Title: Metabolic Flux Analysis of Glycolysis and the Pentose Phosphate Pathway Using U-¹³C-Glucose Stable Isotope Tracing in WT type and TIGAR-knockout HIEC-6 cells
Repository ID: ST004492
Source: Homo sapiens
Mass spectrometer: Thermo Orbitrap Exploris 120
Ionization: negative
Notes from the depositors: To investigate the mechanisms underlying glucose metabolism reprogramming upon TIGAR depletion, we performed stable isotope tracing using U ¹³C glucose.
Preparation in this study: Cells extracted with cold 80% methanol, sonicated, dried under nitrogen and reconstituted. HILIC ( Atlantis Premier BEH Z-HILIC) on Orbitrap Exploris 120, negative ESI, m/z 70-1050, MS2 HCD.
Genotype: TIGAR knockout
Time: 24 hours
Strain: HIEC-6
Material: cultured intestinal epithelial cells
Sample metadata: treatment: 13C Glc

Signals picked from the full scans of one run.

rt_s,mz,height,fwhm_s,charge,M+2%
7,116.9286,1.0e7,6,-,-
7,134.8947,4.0e6,5,-,-
8,116.9286,9.6e6,2,-,-
10,116.9286,9.6e6,1,-,-
10,134.8947,4.2e6,11,-,-
11,116.9286,9.3e6,1,-,-
14,116.9286,9.2e6,2,-,-
15,116.9286,9.7e6,2,-,-
17,116.9286,9.4e6,1,1,-
21,473.2825,3.4e7,2,1,5
21,374.2448,3.9e7,2,1,3
21,485.2826,1.4e7,2,1,6
21,158.9391,2.8e6,3,-,-
21,865.5023,2.7e6,3,1,-
21,134.8947,1.0e7,4,-,-
21,136.8917,3.4e6,2,-,-
21,429.1950,2.3e6,2,1,-
21,116.9286,1.5e7,3,-,-
22,473.2181,7.1e6,2,1,6
22,339.1999,1.5e7,2,1,5
22,223.0284,6.0e6,5,1,10
22,658.5165,2.6e6,2,1,12
22,283.2642,1.4e8,3,1,2
22,329.2487,3.9e6,2,1,9
22,293.1796,2.7e6,2,1,-
22,365.2672,2.6e6,2,1,-
23,325.1843,2.1e7,3,1,5
23,327.2330,6.4e6,3,1,3
23,269.2486,3.4e6,3,1,-
23,630.4850,2.3e6,2,1,10
23,281.2486,4.2e7,3,1,5
23,303.2330,7.3e6,3,1,3
23,155.0269,3.3e6,1,1,32
23,265.1479,8.0e6,2,1,5
23,279.2330,5.2e6,3,1,-
23,202.0788,4.0e6,4,1,-
23,227.2016,3.7e6,1,-,-
23,267.2329,3.5e6,3,1,-
23,255.2329,2.6e8,3,1,1
23,311.1687,2.0e7,3,1,4
23,337.2361,4.5e6,3,1,-
23,301.2173,2.7e6,3,1,-
24,253.2174,8.5e6,3,1,22
24,134.8948,7.0e6,2,-,-
24,241.2173,5.1e6,3,1,-
24,297.1530,7.3e6,3,1,4
24,227.2017,1.4e7,2,1,-
25,171.1391,6.5e6,2,1,-
25,213.1860,2.8e6,2,1,-
26,199.1703,7.4e6,2,1,-
26,138.0197,2.8e6,1,1,-
27,185.1547,2.2e6,2,1,-
27,269.1312,3.9e6,2,1,-
28,223.0284,2.6e6,15,-,-
28,171.1391,4.1e6,2,1,-
28,183.0047,2.2e6,1,-,-
29,118.9926,3.3e6,1,-,-
30,116.9286,9.2e6,2,-,-
30,157.1234,1.0e7,2,1,-
30,552.2733,4.9e6,6,1,-
30,529.2768,2.5e6,5,-,-
31,528.2733,8.5e6,5,-,-
32,116.9286,9.4e6,4,-,-
32,187.0070,5.7e6,1,1,4
32,158.9391,2.2e6,3,-,-
32,143.1078,2.2e6,2,1,-
33,582.3778,6.9e6,4,1,5
33,209.1547,5.6e6,2,1,-
33,580.3620,5.3e6,4,1,-
33,253.1446,2.8e6,1,1,-
33,554.3463,1.1e7,2,1,5
34,500.2783,5.3e6,2,1,4
34,524.2783,3.2e6,2,1,4
34,480.3096,2.8e6,2,1,5
34,242.1762,3.7e6,2,1,-
34,192.0488,4.0e6,1,1,6
35,192.0488,5.7e6,1,1,4
35,433.0167,3.7e6,2,1,4
35,289.1017,2.3e6,2,1,5
35,389.0269,2.3e6,2,1,5
36,116.9286,8.7e6,2,-,-
37,134.8947,4.4e6,2,-,-
39,194.9058,2.2e6,32,-,-
40,116.9286,1.0e7,5,-,-
40,134.8948,4.1e6,2,-,-
42,116.9286,1.0e7,1,-,-
42,116.9285,1.0e7,1,-,-
42,158.9391,2.2e6,1,-,-
43,116.9286,1.0e7,2,-,-
43,134.8947,4.6e6,4,-,-
43,158.9391,2.3e6,4,-,-
46,116.9286,9.9e6,2,-,-
47,134.8947,4.6e6,7,-,-
56,116.9286,9.2e6,5,-,-
57,116.9285,9.2e6,1,-,-
58,116.9286,9.9e6,3,-,-
58,168.0666,4.5e6,5,1,-
58,150.0561,2.7e6,5,1,-
60,134.8948,3.5e6,1,-,-
65,183.0662,4.7e7,1,-,-
65,353.0489,6.5e6,7,1,5
66,282.9916,3.2e6,4,1,-
66,183.0662,5.6e7,3,1,1
66,134.8947,4.7e6,6,-,-
66,139.0765,4.3e6,4,-,-
66,116.9286,8.7e6,2,-,-
69,116.9286,8.5e6,2,-,-
70,116.9286,8.3e6,1,-,-
75,116.9286,8.3e6,1,1,-
77,134.8947,3.0e6,1,-,-
81,126.9050,2.4e6,2,-,-
82,116.9286,8.3e6,8,-,-
82,134.8947,3.5e6,14,-,-
82,134.8948,3.3e6,1,-,-
83,116.9286,8.8e6,3,-,-
86,116.9286,9.7e6,3,1,3
88,116.9286,8.2e6,1,-,-
91,116.9286,7.4e6,3,1,-
94,116.9286,6.9e6,3,-,-
96,243.8993,1.2e8,3,1,39
96,244.8971,4.2e7,3,1,4
96,247.8923,6.3e6,3,-,-
96,146.9660,4.0e6,2,-,-
96,197.9064,3.6e6,3,1,43
96,198.9043,4.7e7,3,1,2
96,209.9490,7.8e6,3,1,18
96,152.9114,7.1e6,3,-,-
98,116.9286,3.1e6,1,-,-
100,116.9286,5.9e6,3,-,-
102,116.9285,5.9e6,1,-,-
103,116.9286,5.8e6,2,-,-
111,116.9286,4.9e6,3,-,-
113,116.9286,4.4e6,1,-,-
116,116.9286,4.0e6,2,-,-
120,116.9286,3.6e6,2,-,-
127,116.9286,4.4e6,2,-,-
127,158.9391,2.3e6,4,-,-
127,160.9355,3.2e6,22,-,-
128,100.9336,2.5e6,1,-,-
128,221.1135,3.4e6,3,1,-
128,134.8947,3.0e6,5,-,-
129,351.1326,4.7e6,4,1,2
129,164.0717,5.9e7,4,1,-
129,147.0452,1.0e7,3,1,1
129,422.0449,4.3e6,3,1,30
129,194.9058,3.1e6,6,-,-
129,551.1470,2.9e6,3,1,6
129,292.9427,2.8e6,4,1,64
129,100.9336,2.7e6,1,-,-
129,446.0891,2.3e6,5,1,-
129,116.9286,6.5e6,4,-,-
131,116.9286,4.7e6,1,-,-
134,130.0874,3.9e6,1,-,-
135,208.0649,2.9e6,3,1,6
136,116.9286,6.2e6,2,-,-
136,130.0873,9.7e7,2,1,-
136,131.0907,6.8e6,3,1,-
136,283.1639,4.8e6,4,1,-
136,212.0904,2.2e6,5,1,-
137,378.1205,5.2e6,4,1,2
137,354.0761,5.1e6,3,1,34
137,449.1939,3.4e6,3,1,4
137,194.9058,2.9e6,5,-,-
137,116.9286,7.5e6,1,-,-
137,258.9582,3.4e6,4,1,62
137,130.0874,8.9e7,2,-,-
138,116.9286,6.0e6,1,-,-
139,116.9286,4.4e6,2,-,-
140,130.0874,9.7e6,3,-,-
141,116.9286,3.8e6,3,-,-
142,235.9737,3.3e6,55,1,-
146,166.0179,2.3e6,3,1,5
147,132.0125,4.4e6,2,1,5
147,224.9067,2.5e6,5,1,32
147,130.0873,6.1e7,2,1,-
147,116.9285,5.6e6,1,-,-
148,239.0699,5.1e6,3,1,5
148,130.0874,6.5e7,2,1,-
148,116.9286,5.9e6,2,-,-
148,134.8947,2.5e6,5,-,-
148,378.1205,2.2e6,4,1,-
149,116.9285,6.7e6,1,-,-
149,203.0826,1.5e7,4,1,1
150,130.0874,3.3e7,2,-,-
150,116.9286,5.4e6,3,-,-
153,116.9285,3.1e6,1,-,-
154,281.1078,3.0e6,2,1,5
154,251.0972,3.4e6,2,1,4
158,116.9286,3.4e6,2,-,-
159,235.9737,4.0e6,8,-,-
159,116.9286,3.7e6,2,-,-
162,148.0438,9.9e6,3,1,5
162,389.9890,7.3e6,2,1,39
162,116.9286,5.0e6,4,-,-
162,134.8947,3.2e6,4,-,-
162,194.9058,2.6e6,9,-,-
162,276.9147,5.7e6,4,1,69
162,319.0768,3.2e6,3,1,9
162,207.0978,2.6e6,2,1,-
163,134.8948,2.7e6,2,-,-
164,116.9286,4.0e6,2,-,-
164,235.9737,3.9e6,5,-,-
165,89.0244,4.3e6,1,-,-
166,92.0344,2.6e7,1,-,-
166,92.0344,3.8e7,1,-,-
166,89.0244,1.9e7,1,-,-
166,318.0287,3.7e6,3,1,3
167,88.0404,3.3e6,2,1,-
167,92.0344,9.4e7,1,-,-
167,89.0244,3.7e7,1,1,7
167,193.0620,2.9e7,2,1,1
167,218.1034,1.7e7,3,1,1
167,189.0556,5.6e6,1,1,14
167,92.0344,1.2e8,1,-,-
167,190.0520,2.2e7,3,1,6
167,88.0404,3.3e6,2,-,-
168,92.0345,1.1e8,1,1,1
168,89.0244,3.4e7,2,1,8
168,193.0620,2.9e7,2,1,1
168,192.0657,7.6e6,4,1,1
168,187.0420,4.1e6,4,1,15
168,92.0344,1.1e8,2,1,1
169,92.0345,7.6e7,2,-,-
170,116.9286,3.0e6,4,-,-
170,89.0244,1.4e7,2,1,-
171,116.9286,3.4e6,3,-,-
173,235.9737,3.8e6,8,-,-
175,116.9286,4.0e6,3,-,-
175,92.0345,9.1e6,1,-,-
180,116.0717,1.1e7,1,-,-
180,92.0345,5.3e6,4,-,-
181,116.9286,4.2e6,1,-,-
182,116.0717,2.3e7,4,1,-
182,350.0893,3.1e6,4,1,-
182,244.9426,3.0e6,4,-,-
182,116.0718,2.3e7,2,1,-
183,116.9285,4.7e6,4,-,-
184,92.0345,4.3e6,5,-,-
187,134.8947,2.8e6,5,-,-
187,116.9286,5.8e6,1,-,-
188,116.0717,2.4e6,6,-,-
188,116.9286,6.5e6,5,-,-
189,234.9758,4.0e6,34,1,-
189,114.0561,2.6e6,1,-,-
190,199.0724,2.8e6,2,1,1
191,92.0345,2.4e6,9,-,-
191,114.0561,7.5e6,2,1,-
192,242.9269,4.2e6,4,1,66
192,114.0561,9.2e6,1,1,20
192,322.0136,2.5e6,2,1,34
193,114.0561,8.1e6,1,-,-
194,235.9737,5.6e6,21,-,-
197,180.0666,4.1e7,3,1,1
197,116.9286,7.0e6,3,-,-
197,383.1224,6.3e6,2,1,3
197,454.0347,3.1e6,2,1,34
197,194.9058,3.1e6,23,-,-
197,217.9915,2.8e6,2,1,3
197,265.0442,2.6e6,2,1,-
197,163.0401,3.0e6,3,1,-
199,187.0919,5.1e6,3,-,-
199,181.0719,4.1e6,2,1,2
199,377.1567,2.4e6,2,1,2
200,116.9286,5.2e6,5,-,-
204,136.8917,1.2e7,1,-,-
204,170.8332,3.2e6,1,1,51
204,163.8403,7.1e7,1,1,97
204,134.8947,6.8e7,1,-,-
204,167.8344,2.2e7,1,1,-
204,135.8948,7.8e6,1,1,34
204,132.9002,3.4e6,1,-,-
204,166.8352,2.2e7,1,-,-
204,258.1095,4.1e6,1,1,15
204,221.0529,3.5e7,2,1,32
204,215.0328,2.5e7,2,1,32
204,373.1254,2.2e6,1,-,-
205,128.0353,4.3e7,1,1,-
205,92.0345,2.8e6,5,-,-
206,92.0345,2.5e6,2,-,-
206,136.8917,7.1e6,2,-,-
206,99.9258,3.6e6,1,-,-
207,128.0354,1.8e8,1,1,1
207,165.8373,2.8e7,2,-,-
207,128.0353,1.8e8,4,1,1
208,99.9258,4.1e6,4,-,-
208,92.0345,2.7e6,1,-,-
209,166.8365,6.5e6,3,-,-
210,164.8392,4.4e7,3,-,-
210,220.0930,7.3e6,2,1,-
210,116.9286,3.3e6,3,-,-
210,168.8320,7.5e6,4,-,-
211,162.8425,5.0e7,4,-,-
211,223.0500,5.2e6,6,-,-
211,164.8390,6.7e7,1,-,-
211,165.8373,6.1e7,4,-,-
211,163.8403,6.0e7,4,-,-
211,134.8947,6.0e7,1,-,-
211,136.8917,1.9e7,4,-,-
211,132.9002,3.3e6,4,-,-
212,135.8949,7.1e6,2,1,-
212,136.8917,2.7e7,1,-,-
212,217.0298,3.4e6,4,-,-
212,92.9280,2.5e6,1,-,-
212,194.9058,2.4e6,2,-,-
212,134.8947,8.5e7,2,-,-
212,158.9391,3.5e6,5,-,-
212,116.9286,3.2e6,4,-,-
213,164.8390,9.8e7,2,1,43
213,163.8403,8.4e7,4,-,-
213,162.8425,7.2e7,3,1,-
213,167.8344,3.1e7,6,-,-
213,168.8320,1.2e7,3,-,-
213,169.8314,3.1e6,7,-,-
213,194.9058,2.9e6,1,-,-
213,94.9251,2.5e6,3,-,-
213,170.8293,2.2e6,5,-,-
213,134.8947,1.0e8,1,-,-
213,165.8373,8.4e7,3,-,-
213,136.8917,3.9e7,2,-,-
213,202.0788,3.1e6,9,-,-
214,216.8538,3.7e6,2,-,-
214,134.8947,1.2e8,1,1,39
214,92.9280,2.7e6,2,-,-
214,132.9002,6.6e6,3,-,-
214,92.0345,3.1e6,6,-,-
214,135.8948,1.5e7,4,1,34
215,134.8947,1.3e8,2,1,35
215,153.8686,3.2e6,2,-,-
215,132.9003,6.9e6,1,-,-
217,373.1254,7.7e6,1,1,-
217,379.1455,4.4e6,1,-,-
217,367.1053,3.5e6,1,-,-
217,92.0345,6.0e6,3,-,-
217,89.0244,3.7e6,2,1,-
219,92.0345,6.3e6,4,-,-
219,89.0244,3.9e6,1,-,-
219,74.0239,3.4e6,5,-,-
219,118.0412,3.0e6,4,-,-
219,71.0139,2.3e6,5,1,5
222,141.0169,2.4e6,3,-,-
223,450.9218,9.8e6,4,1,27
223,646.8758,4.5e6,4,1,43
223,156.9908,3.8e7,5,1,8
223,352.9448,1.6e7,4,1,22
223,254.9679,6.7e6,4,1,16
223,548.8989,4.9e6,4,1,35
223,92.0345,2.8e6,3,-,-
223,744.8529,2.5e6,4,1,49
224,141.0169,3.6e6,5,-,-
226,235.9737,6.3e6,18,-,-
227,234.9758,4.6e6,28,-,-
228,116.9286,2.8e6,2,-,-
232,116.9286,4.5e6,2,-,-
233,158.9391,3.2e6,3,-,-
233,327.1310,3.8e6,3,1,-
233,365.9622,1.8e7,5,-,-
233,329.9857,2.3e6,5,-,-
234,568.0844,8.7e6,5,1,48
234,514.1497,2.9e6,5,-,-
234,566.2334,2.7e6,2,-,-
234,513.1460,1.4e7,5,-,-
234,565.2296,1.2e7,2,-,-
235,237.0914,8.9e8,3,1,4
235,475.1901,4.3e7,3,1,9
235,337.0168,1.6e7,4,1,-
235,238.0912,5.7e6,3,-,-
235,447.1758,3.5e6,2,1,-
235,515.1422,2.3e6,5,1,-
235,202.0788,6.0e6,4,1,-
235,238.0883,4.9e6,3,-,-
235,203.0866,3.9e6,4,-,-
235,79.9565,2.7e6,3,-,-
235,209.0771,2.4e6,2,-,-
236,116.9285,3.9e6,2,-,-
236,770.2066,1.3e7,4,1,20
236,769.2084,6.3e6,4,-,-
237,367.9592,1.1e7,5,1,21
237,497.1721,1.2e7,5,1,9
237,136.8917,3.2e6,2,-,-
238,235.9737,6.6e6,9,1,-
238,163.8403,2.5e6,4,-,-
238,165.8373,2.3e6,3,-,-
238,134.8947,1.0e7,2,-,-
238,163.8403,2.4e6,2,-,-
239,158.9391,2.7e6,2,-,-
240,136.8917,3.1e6,3,-,-
241,134.8947,9.5e6,2,-,-
241,116.9286,5.5e6,1,-,-
242,116.9286,1.1e7,1,-,-
242,194.9058,7.5e6,3,1,2
242,141.0169,7.2e6,1,1,-
242,158.9391,3.3e6,1,-,-
242,124.0074,1.9e7,2,-,-
243,399.9797,2.6e6,2,-,-
243,124.0074,2.3e7,2,1,5
243,370.0166,3.8e6,3,1,-
243,862.0345,2.2e6,2,-,-
243,141.0169,3.8e8,2,-,-
243,170.0434,8.5e6,1,1,-
243,206.0104,6.6e6,3,-,-
